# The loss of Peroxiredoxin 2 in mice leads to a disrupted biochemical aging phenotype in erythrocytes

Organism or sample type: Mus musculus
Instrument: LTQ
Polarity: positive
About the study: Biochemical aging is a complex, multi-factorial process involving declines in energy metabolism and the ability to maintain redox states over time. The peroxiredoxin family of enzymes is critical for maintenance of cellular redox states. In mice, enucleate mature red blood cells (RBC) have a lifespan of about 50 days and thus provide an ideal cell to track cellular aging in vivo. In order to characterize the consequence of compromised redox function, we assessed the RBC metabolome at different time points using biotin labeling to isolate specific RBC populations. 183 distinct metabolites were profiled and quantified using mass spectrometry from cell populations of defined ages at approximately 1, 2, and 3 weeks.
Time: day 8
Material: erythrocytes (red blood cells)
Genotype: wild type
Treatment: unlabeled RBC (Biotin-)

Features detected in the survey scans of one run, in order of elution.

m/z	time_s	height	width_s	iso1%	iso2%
786.9	287	1.9e4	2	-	-
308.2	287	1.6e4	4	-	-
433.8	287	1.0e4	3	-	-
349.1	287	8.3e3	7	-	-
415.5	287	8.2e3	4	-	-
551.2	287	6.7e4	2	-	-
653.0	287	6.6e4	3	-	-
825.9	287	6.1e4	2	-	-
563.8	287	4.7e4	2	-	-
546.7	287	3.1e4	1	-	-
802.1	287	2.8e4	2	-	-
813.2	287	2.5e4	3	-	-
547.5	287	2.4e4	2	-	-
818.7	287	2.1e4	1	-	-
545.4	287	1.9e4	3	-	-
822.9	287	1.8e4	2	-	-
671.6	288	6.4e4	2	-	-
650.9	288	5.4e4	3	-	-
554.0	288	5.2e4	2	-	-
668.9	288	3.9e4	2	-	-
834.4	288	2.4e4	4	-	-
432.4	288	8.5e3	2	-	-
477.4	288	7.9e3	5	-	-
850.6	288	7.1e4	2	-	-
849.2	288	6.9e4	2	-	-
668.2	288	5.9e4	2	-	-
566.7	288	5.8e4	2	-	-
844.1	288	5.8e4	3	-	-
833.0	288	4.0e4	2	84	-
567.5	288	3.9e4	2	-	-
856.0	288	3.4e4	3	-	-
266.2	288	3.1e4	2	-	-
835.8	288	2.6e4	4	-	-
555.3	288	2.4e4	2	-	-
830.8	288	1.4e4	2	-	-
118.9	288	1.1e4	2	-	-
577.0	288	6.6e4	3	-	-
690.1	288	6.2e4	2	-	-
578.0	288	5.0e4	2	-	-
272.1	288	4.1e4	2	-	-
